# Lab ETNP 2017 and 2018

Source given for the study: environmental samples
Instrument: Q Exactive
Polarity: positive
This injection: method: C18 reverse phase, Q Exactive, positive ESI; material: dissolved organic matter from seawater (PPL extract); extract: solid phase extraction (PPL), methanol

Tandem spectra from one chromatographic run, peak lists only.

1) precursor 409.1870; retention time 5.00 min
173.0959: 31% | 211.1114: 29% | 215.1059: 33% | 225.1277: 30% | 229.1229: 40% | 243.1383: 35% | 253.1228: 33% | 257.1169: 29% | 257.1532: 32% | 271.1330: 56% |
285.1483: 48% | 299.1277: 56% | 303.1586: 31% | 313.1427: 33% | 317.1384: 41% | 331.1537: 71% | 345.1701: 33% | 359.1494: 36% | 363.1806: 29% | 377.1570: 31% |
391.1706: 47% | 409.1931: 100%

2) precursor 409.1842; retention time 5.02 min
157.1010: 42% | 173.0960: 42% | 187.1117: 46% | 211.1128: 43% | 215.1060: 45% | 225.1277: 50% | 229.1225: 58% | 243.1015: 42% | 243.1381: 67% | 253.1223: 52% |
257.1172: 46% | 271.1331: 77% | 285.1483: 64% | 289.1436: 51% | 299.1277: 72% | 303.1591: 43% | 313.1435: 61% | 331.1540: 100% | 359.1488: 73% | 373.1616: 44% |
377.1603: 60% | 391.1725: 58%

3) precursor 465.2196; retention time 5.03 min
83.0493: 20% | 105.0699: 19% | 107.0856: 18% | 119.0857: 22% | 135.0805: 18% | 157.1019: 24% | 159.0803: 18% | 173.0961: 21% | 215.1067: 19% | 225.1275: 19% |
241.1217: 21% | 267.1379: 20% | 281.1534: 21% | 285.1482: 19% | 295.1330: 22% | 309.1486: 21% | 327.1588: 25% | 355.1538: 23% | 369.1687: 27% | 387.1806: 28% |
415.1758: 20% | 465.2156: 100%

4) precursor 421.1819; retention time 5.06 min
109.0646: 12% | 167.1066: 17% | 177.0909: 15% | 223.0946: 13% | 241.1226: 16% | 255.1391: 17% | 283.1341: 18% | 297.1505: 15% | 301.1451: 15% | 311.1296: 13% |
311.1656: 12% | 315.1609: 13% | 325.1445: 17% | 325.1820: 12% | 329.1416: 13% | 329.1707: 13% | 343.1555: 22% | 389.1547: 16% | 389.2047: 15% | 403.1690: 19% |
403.2230: 13% | 421.1869: 100%

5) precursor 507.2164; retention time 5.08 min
95.0853: 12% | 107.0856: 14% | 109.0650: 18% | 119.0859: 11% | 121.1012: 13% | 123.0806: 13% | 133.1011: 12% | 135.0806: 10% | 143.0858: 11% | 145.1014: 11% |
147.0805: 11% | 149.0959: 10% | 157.1011: 11% | 161.0961: 10% | 171.1172: 12% | 173.0963: 14% | 187.1122: 12% | 201.0912: 11% | 215.1065: 13% | 355.1545: 12% |
383.1855: 12% | 507.2186: 100%

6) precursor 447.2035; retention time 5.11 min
107.0856: 56% | 109.0647: 62% | 119.0857: 50% | 133.1012: 70% | 145.1015: 51% | 157.1010: 51% | 159.0807: 46% | 159.1171: 53% | 173.0960: 54% | 267.1377: 46% |
281.1526: 45% | 295.1330: 46% | 295.1684: 46% | 309.1483: 47% | 323.1645: 62% | 327.1582: 55% | 351.1577: 52% | 369.1691: 70% | 387.1800: 51% | 397.1642: 52% |
415.1765: 62% | 429.1851: 100%

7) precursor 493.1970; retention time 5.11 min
93.0699: 78% | 95.0856: 73% | 107.0855: 67% | 109.0647: 100% | 119.0856: 85% | 121.1011: 75% | 133.1011: 65% | 135.0802: 66% | 149.0961: 60% | 161.0961: 67% |
163.0758: 63% | 171.1172: 80% | 173.0963: 67% | 177.0915: 66% | 185.0963: 56% | 187.1116: 64% | 189.0908: 75% | 195.1169: 59% | 211.1110: 60% | 355.1547: 69% |
383.1878: 70% | 475.1912: 73%

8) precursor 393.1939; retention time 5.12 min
157.1011: 32% | 171.1167: 32% | 185.0963: 27% | 213.1280: 31% | 227.1073: 40% | 227.1427: 30% | 241.1226: 42% | 255.1381: 43% | 269.1535: 52% | 273.1486: 34% |
283.1325: 40% | 287.1638: 42% | 297.1483: 52% | 301.1431: 36% | 315.1591: 77% | 329.1747: 30% | 333.1702: 42% | 343.1540: 41% | 347.1848: 43% | 361.1649: 40% |
375.1799: 59% | 393.1906: 100%

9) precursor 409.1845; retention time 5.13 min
95.0854: 53% | 101.0596: 42% | 133.1013: 49% | 173.0957: 38% | 175.1478: 36% | 187.1117: 36% | 189.0904: 37% | 215.1071: 42% | 221.1528: 54% | 229.1223: 43% |
243.1376: 43% | 257.1168: 40% | 271.1327: 61% | 285.1484: 47% | 289.1435: 37% | 299.1275: 60% | 313.1433: 43% | 331.1536: 54% | 359.1482: 40% | 377.1587: 37% |
391.1722: 42% | 409.1903: 100%

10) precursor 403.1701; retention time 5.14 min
145.1012: 7% | 171.1165: 7% | 209.1327: 9% | 225.1282: 7% | 241.1216: 7% | 265.1220: 7% | 279.1378: 8% | 283.1359: 7% | 283.1690: 7% | 297.1486: 9% |
297.1848: 7% | 311.1283: 7% | 325.1430: 9% | 325.1794: 10% | 343.1893: 7% | 357.1669: 9% | 357.2054: 7% | 367.1932: 8% | 371.1486: 8% | 385.1567: 11% |
385.2059: 13% | 403.1729: 100%

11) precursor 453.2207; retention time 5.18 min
107.0854: 82% | 109.0648: 89% | 119.0856: 82% | 173.0961: 91% | 183.1169: 88% | 199.1118: 88% | 213.1270: 84% | 229.1226: 99% | 237.1272: 80% | 241.1232: 98% |
255.1376: 84% | 269.1539: 84% | 283.1328: 81% | 287.1281: 83% | 315.1590: 92% | 325.1430: 100% | 329.1749: 83% | 343.1530: 93% | 357.1691: 89% | 417.1899: 86% |
418.1939: 86% | 435.2038: 82%

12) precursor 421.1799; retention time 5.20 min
119.0856: 10% | 145.1007: 10% | 157.1012: 10% | 173.0960: 10% | 185.1332: 10% | 209.1328: 10% | 241.1229: 16% | 269.1178: 12% | 283.1341: 12% | 297.1493: 14% |
301.1443: 13% | 311.1280: 12% | 325.1439: 11% | 325.1808: 13% | 343.1541: 15% | 343.1899: 12% | 361.1652: 11% | 385.2055: 10% | 389.1556: 13% | 403.1660: 12% |
403.2194: 13% | 421.1851: 100%

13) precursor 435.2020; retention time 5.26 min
95.0855: 61% | 107.0855: 69% | 119.0854: 63% | 121.1011: 61% | 133.1012: 62% | 173.0954: 57% | 237.1283: 64% | 241.1231: 61% | 255.1378: 62% | 269.1536: 67% |
283.1331: 74% | 297.1485: 82% | 311.1644: 58% | 315.1588: 61% | 325.1433: 65% | 339.1595: 76% | 343.1533: 60% | 357.1693: 100% | 375.1789: 58% | 385.1629: 63% |
403.1743: 84% | 417.1831: 98%

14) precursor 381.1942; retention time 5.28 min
119.0857: 23% | 159.1171: 23% | 161.0960: 22% | 171.1168: 26% | 187.1116: 25% | 201.0912: 23% | 215.1069: 22% | 215.1428: 22% | 229.1225: 29% | 243.1383: 41% |
257.1536: 33% | 261.1481: 25% | 271.1328: 28% | 285.1487: 37% | 289.1437: 25% | 303.1591: 42% | 317.1756: 24% | 331.1540: 32% | 349.1644: 23% | 363.1835: 25% |
364.1819: 21% | 381.1894: 100%

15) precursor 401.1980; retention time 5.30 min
95.0856: 9% | 105.0699: 8% | 107.0856: 11% | 119.0853: 9% | 157.1012: 8% | 161.0961: 8% | 173.0960: 8% | 189.0908: 7% | 197.1324: 8% | 209.1331: 8% |
221.1326: 8% | 267.1380: 8% | 281.1531: 12% | 295.1707: 10% | 323.1633: 11% | 337.1781: 8% | 341.1746: 12% | 355.1892: 13% | 369.1311: 8% | 369.1694: 9% |
383.1840: 21% | 401.1952: 100%

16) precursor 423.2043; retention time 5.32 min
107.0854: 52% | 119.0853: 72% | 145.1010: 55% | 171.1173: 57% | 197.1321: 51% | 203.1067: 48% | 211.1121: 52% | 229.1225: 51% | 239.1081: 49% | 243.1387: 58% |
253.1228: 49% | 257.1530: 52% | 267.1383: 54% | 271.1328: 48% | 285.1481: 77% | 299.1644: 60% | 303.1593: 55% | 327.1588: 62% | 331.1533: 72% | 345.1696: 70% |
373.1642: 48% | 423.2057: 100%

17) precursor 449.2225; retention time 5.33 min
95.0855: 22% | 107.0856: 25% | 109.0649: 25% | 119.0855: 26% | 133.1013: 22% | 135.0802: 25% | 171.1167: 24% | 175.1112: 22% | 189.0911: 22% | 209.1324: 22% |
251.1434: 23% | 269.1168: 22% | 283.1375: 23% | 297.1492: 23% | 311.1643: 22% | 325.1797: 22% | 339.1594: 32% | 353.1743: 23% | 371.1859: 26% | 417.1996: 22% |
431.2069: 36% | 449.2227: 100%

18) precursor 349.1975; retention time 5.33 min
119.0857: 54% | 145.1010: 50% | 157.1012: 56% | 171.1168: 65% | 173.0959: 49% | 187.1119: 53% | 229.1226: 66% | 243.1385: 78% | 257.1532: 49% | 271.1333: 81% |
271.1694: 74% | 285.1487: 49% | 285.1849: 77% | 289.1436: 74% | 289.1794: 49% | 303.1589: 65% | 303.1960: 61% | 313.1798: 55% | 317.1381: 57% | 331.1537: 69% |
331.1908: 90% | 349.2019: 100%

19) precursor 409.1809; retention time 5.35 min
107.0855: 78% | 135.0806: 69% | 159.1165: 64% | 171.1169: 71% | 183.1164: 65% | 199.1116: 66% | 211.1124: 62% | 229.1224: 84% | 243.1383: 68% | 257.1169: 70% |
271.1331: 100% | 271.1671: 67% | 285.1491: 63% | 289.1439: 70% | 299.1278: 90% | 299.1643: 67% | 313.1802: 90% | 317.1378: 64% | 331.1539: 91% | 359.1860: 73% |
377.1576: 97% | 391.2198: 62%

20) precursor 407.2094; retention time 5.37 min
107.0856: 35% | 119.0852: 32% | 133.1013: 33% | 171.1169: 43% | 173.0960: 36% | 213.1275: 38% | 227.1064: 36% | 241.1226: 39% | 255.1371: 40% | 269.1536: 52% |
283.1689: 44% | 287.1322: 32% | 287.1595: 34% | 297.1490: 39% | 301.1798: 39% | 311.1643: 45% | 315.1588: 41% | 329.1748: 66% | 357.1695: 54% | 375.1814: 40% |
389.1959: 48% | 407.2080: 100%

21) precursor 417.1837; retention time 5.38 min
107.0854: 73% | 119.0854: 69% | 133.1012: 65% | 157.1009: 70% | 159.1164: 62% | 171.1165: 56% | 173.0962: 55% | 197.1333: 64% | 225.1283: 65% | 253.1589: 56% |
267.1377: 70% | 281.1536: 93% | 295.1686: 69% | 299.1649: 69% | 313.1794: 58% | 323.1638: 71% | 327.1589: 67% | 341.1750: 100% | 355.1920: 66% | 359.1862: 62% |
387.1832: 81% | 401.1946: 87%

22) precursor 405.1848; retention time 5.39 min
119.0855: 10% | 157.1010: 11% | 225.1279: 12% | 239.1435: 12% | 257.1528: 10% | 267.1378: 15% | 271.1330: 10% | 281.1533: 12% | 285.1480: 12% | 299.1638: 11% |
309.1485: 11% | 313.1430: 10% | 313.1792: 10% | 327.1591: 18% | 327.1955: 11% | 345.1689: 12% | 355.1540: 13% | 359.1838: 10% | 373.1638: 15% | 387.1758: 14% |
387.2216: 12% | 405.1887: 100%

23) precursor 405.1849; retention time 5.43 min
107.0851: 11% | 119.0858: 10% | 121.1011: 9% | 225.1276: 13% | 239.1432: 13% | 253.1230: 11% | 257.1521: 9% | 267.1381: 12% | 281.1535: 10% | 285.1483: 13% |
295.1329: 9% | 299.1639: 11% | 309.1847: 10% | 313.1433: 12% | 327.1584: 16% | 345.1695: 12% | 355.1546: 10% | 355.1900: 9% | 359.1847: 10% | 373.1617: 17% |
387.2223: 14% | 405.1889: 100%

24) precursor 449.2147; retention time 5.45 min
93.0700: 16% | 105.0696: 19% | 107.0853: 21% | 119.0856: 18% | 121.1011: 17% | 135.0805: 15% | 159.1172: 16% | 171.1171: 16% | 173.0963: 20% | 223.1486: 16% |
293.1533: 16% | 297.1477: 18% | 311.1646: 21% | 325.1799: 16% | 339.1595: 22% | 343.1898: 16% | 357.1693: 17% | 371.1859: 25% | 399.1801: 18% | 417.1911: 24% |
431.2048: 17% | 449.2209: 100%

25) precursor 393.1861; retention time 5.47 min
107.0854: 69% | 119.0857: 67% | 171.1166: 65% | 185.1322: 59% | 199.1109: 65% | 203.1060: 65% | 213.1281: 64% | 241.1228: 75% | 255.1379: 99% | 269.1535: 81% |
273.1483: 68% | 283.1330: 60% | 287.1642: 81% | 297.1484: 69% | 301.1438: 80% | 315.1588: 100% | 319.1545: 77% | 333.1693: 76% | 343.1538: 81% | 361.1642: 96% |
375.1759: 62% | 375.2212: 59%

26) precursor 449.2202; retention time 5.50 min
93.0699: 13% | 95.0855: 16% | 107.0854: 17% | 109.0649: 13% | 119.0855: 18% | 121.1012: 13% | 133.1013: 18% | 145.1010: 15% | 157.1015: 15% | 159.1167: 12% |
201.0907: 13% | 237.1274: 12% | 255.1385: 13% | 279.1376: 12% | 311.1635: 18% | 339.1596: 16% | 353.1744: 13% | 371.1851: 17% | 399.1760: 15% | 417.1909: 25% |
431.2017: 21% | 449.2262: 100%

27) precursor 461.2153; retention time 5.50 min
81.0701: 62% | 93.0701: 69% | 95.0856: 78% | 107.0855: 100% | 119.0856: 82% | 121.1011: 83% | 133.1014: 67% | 145.1014: 87% | 157.1014: 63% | 159.0805: 70% |
159.1165: 88% | 171.1163: 87% | 173.0965: 72% | 183.1171: 76% | 267.1378: 67% | 305.1531: 70% | 365.2132: 66% | 383.1845: 61% | 411.2172: 66% | 425.2324: 73% |
429.1900: 75% | 443.2463: 65%

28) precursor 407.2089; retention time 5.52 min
119.0856: 19% | 121.1010: 18% | 145.1015: 20% | 159.1170: 17% | 171.1167: 21% | 187.1118: 17% | 227.1427: 17% | 229.1222: 18% | 241.1219: 20% | 255.1385: 19% |
269.1534: 20% | 283.1689: 20% | 287.1643: 19% | 297.1483: 22% | 311.1642: 22% | 315.1590: 29% | 329.1748: 29% | 347.1854: 20% | 357.1693: 25% | 375.1808: 32% |
389.1959: 21% | 407.2138: 100%

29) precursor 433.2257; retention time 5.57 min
95.0856: 17% | 107.0854: 20% | 109.0650: 19% | 109.1012: 16% | 119.0855: 25% | 123.0805: 15% | 133.1014: 20% | 145.1011: 15% | 157.1012: 16% | 171.1169: 19% |
183.1164: 15% | 295.1699: 17% | 313.1439: 15% | 313.1802: 16% | 323.1646: 23% | 327.1583: 16% | 337.1802: 15% | 355.1894: 21% | 373.2014: 18% | 401.1974: 25% |
415.2096: 22% | 433.2248: 100%

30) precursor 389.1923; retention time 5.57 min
145.1015: 10% | 159.1171: 9% | 171.1166: 11% | 223.1481: 11% | 227.1431: 9% | 237.1281: 11% | 243.1379: 9% | 251.1426: 11% | 255.1375: 13% | 269.1537: 14% |
283.1694: 16% | 297.1486: 12% | 311.1642: 22% | 315.1612: 10% | 325.1788: 10% | 329.1749: 20% | 339.1587: 11% | 343.1899: 13% | 357.1689: 18% | 371.1850: 18% |
371.2233: 9% | 389.1943: 100%

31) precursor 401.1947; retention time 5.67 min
95.0856: 6% | 105.0697: 7% | 107.0855: 7% | 119.0855: 9% | 121.1012: 6% | 133.1015: 7% | 145.1013: 7% | 159.1172: 7% | 173.0961: 8% | 183.1172: 7% |
209.1328: 7% | 221.1325: 6% | 281.1536: 8% | 295.1701: 7% | 309.1839: 7% | 323.1632: 8% | 323.2002: 8% | 341.1749: 9% | 369.1688: 7% | 383.1823: 6% |
383.2227: 10% | 401.1938: 100%

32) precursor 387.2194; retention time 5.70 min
95.0856: 12% | 107.0855: 12% | 119.0856: 15% | 121.1012: 11% | 133.1013: 12% | 145.1012: 12% | 157.1013: 12% | 171.1167: 14% | 209.1327: 11% | 210.1852: 30% |
254.2486: 14% | 267.1378: 14% | 281.1536: 12% | 309.1853: 14% | 313.1806: 11% | 327.1581: 13% | 327.1952: 16% | 337.1791: 11% | 355.1598: 15% | 355.1859: 15% |
369.2061: 20% | 387.2169: 100%

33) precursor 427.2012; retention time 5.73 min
81.0700: 76% | 93.0700: 70% | 95.0854: 94% | 107.0857: 100% | 109.0645: 53% | 109.1013: 68% | 119.0854: 71% | 121.1013: 63% | 123.0805: 60% | 133.1012: 79% |
145.1009: 60% | 147.1171: 67% | 157.1015: 65% | 159.0804: 66% | 159.1169: 70% | 171.1169: 83% | 173.1325: 53% | 183.1167: 53% | 211.1121: 59% | 221.1340: 53% |
241.1219: 53% | 409.1971: 59%

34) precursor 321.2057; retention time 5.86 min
81.0701: 3% | 95.0856: 3% | 105.0699: 3% | 107.0855: 4% | 109.0648: 3% | 109.1014: 3% | 121.1011: 3% | 133.1010: 3% | 159.1165: 4% | 173.1327: 3% |
187.1116: 3% | 191.1426: 5% | 219.1377: 10% | 243.1738: 3% | 247.2172: 3% | 261.1854: 5% | 261.2326: 38% | 271.1693: 3% | 289.1810: 6% | 289.2274: 83% |
303.1956: 6% | 321.2040: 100%

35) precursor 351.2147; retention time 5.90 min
81.0700: 7% | 93.0699: 6% | 95.0856: 11% | 105.0700: 6% | 107.0854: 8% | 109.1011: 9% | 119.0855: 7% | 121.1013: 10% | 133.1013: 8% | 145.1014: 6% |
147.1170: 6% | 149.0960: 6% | 157.1012: 8% | 159.1171: 9% | 171.1162: 7% | 189.1273: 6% | 217.1222: 6% | 231.1383: 6% | 273.1854: 10% | 291.1960: 8% |
301.1806: 6% | 351.2138: 100%

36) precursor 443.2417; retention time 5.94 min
95.0856: 11% | 107.0858: 7% | 109.0648: 6% | 109.1013: 7% | 119.0854: 11% | 121.1010: 10% | 123.0801: 7% | 133.1016: 10% | 137.0965: 7% | 147.1168: 6% |
157.1009: 6% | 171.1169: 9% | 187.1476: 6% | 199.1121: 6% | 201.1272: 6% | 209.1332: 6% | 231.1386: 6% | 365.2098: 6% | 411.2166: 9% | 425.2267: 6% |
425.2747: 6% | 443.2477: 100%

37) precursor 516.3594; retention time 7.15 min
79.9566: 2% | 104.0536: 3% | 249.0686: 12% | 258.9818: 3% | 295.7298: 3% | 305.1298: 34% | 361.1927: 100% | 417.2548: 48% | 471.5686: 3% | 473.3172: 33%

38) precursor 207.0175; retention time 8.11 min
115.9641: 100% | 116.9720: 8% | 133.9747: 41% | 156.9908: 9% | 165.9911: 8% | 184.0016: 16%

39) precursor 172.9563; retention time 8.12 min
90.9033: 36% | 97.0076: 4% | 99.0032: 13% | 108.9137: 3% | 122.0192: 72% | 131.9298: 28% | 132.0035: 16% | 145.0352: 4% | 149.9404: 95% | 150.0142: 100% |
167.9510: 9% | 172.9565: 8%
